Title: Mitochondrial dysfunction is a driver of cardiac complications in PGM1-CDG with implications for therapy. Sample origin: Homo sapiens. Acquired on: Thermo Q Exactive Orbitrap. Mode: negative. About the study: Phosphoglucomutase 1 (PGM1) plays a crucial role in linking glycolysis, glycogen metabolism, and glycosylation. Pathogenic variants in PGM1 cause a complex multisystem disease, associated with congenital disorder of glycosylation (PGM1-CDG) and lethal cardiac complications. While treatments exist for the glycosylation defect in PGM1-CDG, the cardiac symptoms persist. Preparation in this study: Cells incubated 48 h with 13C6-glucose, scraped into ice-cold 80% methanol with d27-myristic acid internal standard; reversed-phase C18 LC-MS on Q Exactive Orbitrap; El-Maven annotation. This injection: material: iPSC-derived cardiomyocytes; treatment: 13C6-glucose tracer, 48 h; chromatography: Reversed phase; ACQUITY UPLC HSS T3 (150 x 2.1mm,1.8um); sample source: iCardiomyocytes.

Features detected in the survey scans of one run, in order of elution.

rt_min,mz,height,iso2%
27.35,318.183,1.9e6,-
27.35,370.223,9.6e5,-
27.36,270.207,5.6e6,-
27.36,330.228,4.4e6,-
27.36,339.301,2.3e6,-
27.36,283.110,1.3e6,-
27.36,225.169,7.6e5,-
27.37,320.181,5.9e5,-
27.39,570.486,1.8e6,-
27.39,499.376,7.7e5,-
27.39,331.231,7.6e5,-
27.39,396.323,7.5e5,-
27.39,510.364,6.8e5,-
27.39,501.391,6.1e5,-
27.39,566.455,4.8e5,-
27.40,513.392,3.5e6,-
27.40,299.233,3.5e6,-
27.40,312.179,3.2e6,-
27.40,126.129,2.9e6,-
27.40,314.197,1.3e6,-
27.40,329.208,9.3e5,-
27.40,461.360,5.8e5,-
27.41,389.301,5.8e5,-
27.41,495.344,5.2e5,-
27.41,326.164,4.6e5,-
27.42,226.181,7.8e5,-
27.42,494.397,4.8e5,-
27.44,75.009,2.7e6,-
27.44,117.019,1.2e6,-
27.45,362.280,1.4e6,-
27.46,328.249,1.8e6,-
27.46,290.176,1.4e6,-
27.46,444.308,4.7e5,-
27.47,315.265,6.0e5,-
27.47,511.376,5.9e5,-
27.47,420.323,4.9e5,-
27.49,361.249,4.3e5,-
27.53,337.285,2.8e6,-
27.53,314.233,2.0e6,-
27.53,287.222,9.2e5,-
27.53,413.338,4.4e5,-
27.54,206.155,1.0e7,-
27.54,193.123,3.1e6,-
27.54,254.212,1.7e6,-
27.56,348.217,1.3e6,-
27.56,313.249,1.0e6,-
27.56,338.289,6.2e5,-
27.57,293.187,7.2e5,-
27.58,297.218,3.2e6,-
27.59,381.275,8.3e6,2
27.59,343.259,3.3e6,-
27.60,341.244,1.3e7,-
27.60,281.223,6.9e6,-
27.60,292.191,1.8e6,-
27.60,317.200,1.0e6,-
27.60,508.376,9.6e5,-
27.60,315.228,9.0e5,-
27.60,268.228,8.3e5,-
27.60,323.270,5.4e5,-
27.60,362.244,4.8e5,-
27.63,277.181,2.1e6,13
27.63,294.207,1.5e6,-
27.63,327.228,1.1e6,-
27.65,321.254,1.2e6,-
27.65,357.311,5.6e5,-
27.65,256.192,4.3e5,-
27.67,316.249,1.8e6,-
27.67,421.271,6.0e5,-
27.69,394.260,2.6e6,-
27.69,368.244,1.3e6,-
27.69,437.338,1.3e6,-
27.69,345.239,4.9e5,-
27.70,408.309,9.7e5,-
27.70,283.191,8.3e5,-
27.70,238.258,7.1e5,-
27.70,271.191,4.8e5,-
27.71,609.522,4.9e5,-
27.71,564.439,7.0e5,-
27.71,579.511,5.3e5,-
27.72,73.030,2.5e6,-
27.72,364.210,1.9e6,-
27.72,565.423,1.7e6,-
27.72,279.207,1.0e6,-
27.72,193.143,9.6e5,-
27.72,328.313,7.6e5,-
27.73,277.144,1.7e6,-
27.73,279.244,1.4e6,-
27.73,395.364,5.7e5,-
27.76,192.139,6.8e6,-
27.76,338.233,5.6e6,-
27.76,272.223,3.7e6,-
27.76,337.249,1.9e6,-
27.76,249.153,5.5e5,-
27.77,409.343,9.3e6,-
27.77,172.134,2.1e6,-
27.77,256.228,1.3e6,-
27.77,239.165,5.3e5,-
27.77,359.262,4.9e5,-
27.78,75.009,2.0e6,-
27.78,242.212,1.5e6,-
27.78,332.186,1.1e6,-
27.79,250.145,8.2e5,-
27.80,358.259,2.6e6,-
27.80,410.347,2.2e6,-
27.80,295.239,1.0e6,-
27.80,497.168,5.5e5,-
27.81,373.270,6.9e5,-
27.82,307.202,5.9e5,-
27.83,366.228,5.8e5,-
27.83,294.218,5.6e5,-
27.87,426.322,5.4e5,-
27.88,397.270,8.4e5,-
27.88,288.218,6.9e5,-
27.90,313.213,8.7e5,-
27.91,427.318,8.9e5,-
27.92,335.270,8.8e5,-
27.92,445.200,6.8e5,-
27.94,498.355,9.3e5,-
27.94,484.412,7.5e5,-
27.94,294.243,6.9e5,-
27.94,366.264,5.5e5,-
27.94,400.270,4.3e5,-
27.95,395.291,3.1e6,-
27.95,437.302,1.2e6,-
27.95,363.264,8.5e5,-
27.95,439.281,4.7e5,-
27.96,336.217,5.9e5,-
27.97,308.223,2.6e6,-
27.97,360.238,7.7e5,-
27.97,401.280,4.3e5,-
27.99,190.258,1.1e6,-
28.01,103.040,5.9e6,-
28.01,343.259,5.0e6,-
28.01,323.233,3.6e6,-
28.01,283.239,3.1e6,-
28.01,383.255,2.4e6,-
28.01,396.275,1.7e6,-
28.01,428.313,9.6e5,-
28.02,383.327,7.8e5,-
28.03,302.233,5.5e5,-
28.03,412.318,4.7e5,-
28.04,359.254,2.2e6,-
28.04,357.239,1.5e6,-
28.04,305.175,4.5e5,-
28.05,130.944,1.6e7,-
28.05,259.181,9.8e5,-
28.06,263.213,5.7e6,-
28.06,353.280,1.9e6,-
28.06,320.222,1.4e6,-
28.06,414.305,7.6e5,-
28.08,355.259,2.5e6,-
28.08,249.149,1.7e6,-
28.08,262.181,1.0e6,-
28.08,194.155,4.9e5,-
28.09,338.233,7.7e6,-
28.09,171.139,5.8e6,-
28.10,479.313,1.1e6,-
28.11,281.223,1.4e7,-
28.11,341.244,1.2e7,-
28.11,317.200,9.6e5,-
28.11,311.270,9.3e5,-
28.11,207.150,6.4e5,-
28.12,252.197,5.3e6,-
28.12,250.181,1.0e6,-
28.12,327.228,7.1e5,-
28.12,244.192,5.1e5,-
28.13,383.291,6.5e5,-
28.14,330.228,3.4e6,-
28.14,583.433,6.8e5,-
28.15,111.082,7.8e5,-
28.16,183.139,1.8e6,-
28.16,283.204,6.1e5,-
28.16,531.381,4.6e5,-
28.17,248.165,1.5e7,-
28.17,139.077,8.4e6,-
28.17,328.212,7.8e6,3
28.17,509.360,4.7e6,5
28.17,565.423,2.3e6,-
28.17,386.254,9.1e5,-
28.17,126.093,7.8e5,-
28.17,456.308,6.0e5,-
28.17,495.344,4.7e5,-
28.18,299.233,5.7e6,-
28.18,318.183,5.6e6,32
28.18,370.223,1.7e6,-
28.18,384.238,1.1e6,-
28.18,567.439,6.8e5,-
28.18,442.317,4.6e5,-
28.18,437.338,4.5e5,-
28.19,268.228,1.6e6,-
28.19,398.254,6.7e5,-
28.19,325.213,4.6e5,-
28.19,282.201,1.0e6,-
28.20,328.249,8.3e6,-
28.20,315.228,5.5e5,-
28.21,409.307,1.0e7,3
28.21,282.199,7.3e5,-
28.21,317.139,4.5e5,-
28.22,130.944,1.6e7,-
28.22,309.254,8.0e5,-
28.22,405.260,5.1e5,-
28.23,325.249,5.6e6,-
28.23,324.217,3.4e6,-
28.23,320.199,1.5e6,-
28.23,692.521,8.8e5,-
28.24,252.160,2.0e6,-
28.24,428.285,5.9e5,-
28.24,417.275,5.9e5,-
28.25,328.223,1.4e6,-
28.26,345.247,4.0e6,-
28.26,511.376,1.1e6,-
28.26,347.233,6.0e5,-
28.26,266.232,4.3e5,-
28.27,427.281,2.6e6,-
28.27,322.196,5.5e5,-
28.27,429.333,4.7e5,-
28.30,337.285,4.2e6,-
28.30,310.238,2.8e6,-
28.31,220.134,1.4e6,-
28.32,284.214,7.6e5,-
28.34,358.259,4.5e6,-
28.34,309.207,1.8e6,-
28.34,294.207,1.3e6,-
28.34,287.234,5.0e5,-
28.35,264.197,5.9e6,-
28.35,285.207,2.2e6,-
28.35,361.270,6.4e5,-
28.36,419.105,7.5e5,-
28.36,313.078,5.7e5,-
28.36,298.238,4.4e5,-
28.37,463.318,1.5e6,-
28.38,371.327,4.3e6,-
28.40,332.222,1.2e6,-
28.41,75.009,2.7e6,-
28.42,452.386,6.4e5,-
28.42,270.207,1.7e6,-
28.42,392.364,7.0e5,-
28.44,314.233,4.4e6,-
28.44,407.291,1.6e6,-
28.44,169.017,1.2e6,-
28.45,425.302,4.0e6,-
28.45,254.212,8.4e5,-
28.46,351.264,1.5e7,2
28.46,128.108,2.5e6,-
28.46,222.150,1.2e6,-
28.47,130.944,1.5e7,-
28.47,387.241,4.3e5,-
28.48,393.348,5.5e6,-
28.49,269.212,1.4e6,-
28.49,355.296,5.7e5,-
28.49,439.354,4.6e5,-
28.50,453.370,9.6e6,4
28.50,429.325,7.0e5,-
28.50,326.222,6.3e5,-
28.50,349.285,6.2e5,-
28.52,435.323,4.8e5,-
28.52,327.231,4.5e5,-
28.53,266.212,1.6e7,-
28.53,302.189,1.9e6,32
28.53,257.212,6.8e5,-
28.54,312.218,2.5e6,-
28.54,393.275,2.0e6,-
28.54,453.297,7.9e5,-
28.54,533.433,7.6e5,-
28.55,467.313,5.9e5,-
28.57,423.286,1.6e6,-
28.57,326.242,6.1e5,-
28.58,185.155,2.2e6,-
28.58,363.264,1.4e6,-
28.59,451.318,1.0e6,-
28.59,362.196,8.6e5,-
28.59,412.289,5.9e5,-
28.59,477.297,4.9e5,-
28.60,195.139,4.4e5,-
28.61,233.154,3.8e6,-
28.61,382.259,7.8e5,-
28.61,288.218,4.4e5,-
28.62,370.259,1.7e6,-
28.62,309.254,1.1e6,-
28.62,406.223,4.4e5,-
28.63,369.275,4.3e6,-
28.63,346.201,3.2e6,-
28.63,477.334,1.8e6,-
28.64,411.286,2.7e6,-
28.65,350.233,1.3e6,-
28.66,404.280,4.7e5,-
28.66,401.302,1.0e6,-
28.66,378.264,5.2e5,-
28.67,343.231,2.1e6,-
28.67,464.302,1.2e6,-
28.68,302.233,1.1e6,-
28.68,493.365,1.0e6,-
28.69,423.322,9.7e5,-
28.69,322.238,9.1e5,-
28.69,326.243,5.3e5,-
28.70,234.186,1.9e6,-
28.70,295.238,9.7e5,-
28.70,323.233,7.7e5,-
28.71,89.025,3.0e6,-
28.71,75.009,2.2e6,-
28.71,117.019,1.2e6,-
28.72,398.291,1.4e6,-
28.73,299.233,2.2e6,-
28.74,384.275,1.1e6,-
28.75,371.254,1.2e6,-
28.76,354.264,1.9e6,-
28.76,457.328,6.1e5,-
28.78,415.317,1.5e6,-
28.78,279.196,6.8e5,-
28.78,333.254,4.4e5,-
28.79,352.248,2.9e6,-
28.79,444.308,1.9e6,-
28.79,113.022,1.5e6,-
28.79,262.181,9.4e5,-
28.79,309.153,5.1e5,-
28.79,278.212,4.3e5,-
28.80,269.212,8.3e5,-
28.80,379.260,6.6e5,-
28.82,384.286,8.3e5,-
28.83,130.944,1.5e7,-
28.83,399.286,4.2e6,-
28.83,480.344,5.9e5,-
28.84,346.259,1.3e6,-
28.84,247.170,5.6e5,-
28.85,419.291,1.2e6,-
28.86,298.238,4.3e5,-
28.87,296.223,1.1e6,-
28.87,206.286,5.9e5,-
28.88,254.249,5.2e5,-
28.88,465.297,4.4e5,-
28.89,357.275,2.6e6,-
28.90,311.222,1.9e6,-
28.91,336.301,4.9e5,-
28.91,339.264,6.1e5,-
28.92,401.338,1.2e6,-
28.95,197.155,1.4e6,-
28.95,340.248,8.2e5,-
28.96,130.944,1.5e7,-
28.96,206.155,6.7e5,-
28.96,400.306,6.0e5,-
28.97,392.244,6.0e5,-
29.00,343.296,6.4e5,-
29.01,466.365,6.5e5,-
29.02,318.207,5.4e5,-
29.05,437.338,2.9e6,-
29.05,339.301,7.9e5,-
29.06,359.254,1.7e6,-
29.08,130.944,1.5e7,-
29.08,309.174,3.8e6,-
29.08,394.352,7.2e5,-
29.08,263.165,6.5e5,-
29.08,362.269,5.7e5,-
29.09,221.155,7.1e5,-
29.11,393.348,2.6e6,-
29.11,295.227,2.0e6,-
29.11,441.297,1.4e6,-
29.11,475.318,5.1e5,-
29.12,465.334,2.7e6,-
29.12,493.329,5.9e5,-
29.12,308.223,5.4e5,-
29.13,433.307,1.9e6,13
29.14,434.302,9.3e5,-
29.14,367.296,5.3e5,-
29.15,477.334,1.3e6,-
29.16,425.302,1.3e7,3
29.16,279.163,2.2e6,-
29.16,401.257,1.1e6,39
29.17,323.233,1.3e6,-
29.17,592.434,4.7e5,-
29.17,271.228,4.1e6,-
29.17,338.269,7.5e5,-
29.22,185.155,1.8e6,-
29.22,336.254,1.3e6,-
29.22,409.343,8.6e5,-
29.22,479.386,6.0e5,-
29.23,268.228,6.1e6,-
29.23,399.286,2.1e6,-
29.23,330.228,1.1e6,-
29.23,314.233,7.0e5,-
29.23,304.204,4.9e5,-
29.24,234.113,4.6e5,-
29.25,284.223,2.8e6,-
29.25,424.343,8.3e5,-
29.26,323.168,5.0e5,-
29.27,258.207,6.3e5,-
29.28,353.199,2.9e6,-
29.28,252.160,2.2e6,-
29.28,325.285,1.6e6,-
29.29,427.281,4.4e6,-
29.29,367.260,3.1e6,-
29.29,385.307,3.0e6,-
29.30,447.323,1.9e6,-
29.30,403.237,4.7e5,-
29.32,380.328,1.1e6,-
29.33,320.306,1.9e6,-
29.34,412.270,2.4e6,-
29.34,393.312,5.7e5,-
29.35,365.280,6.1e6,-
29.35,415.317,1.3e6,-
29.35,393.171,6.7e5,-
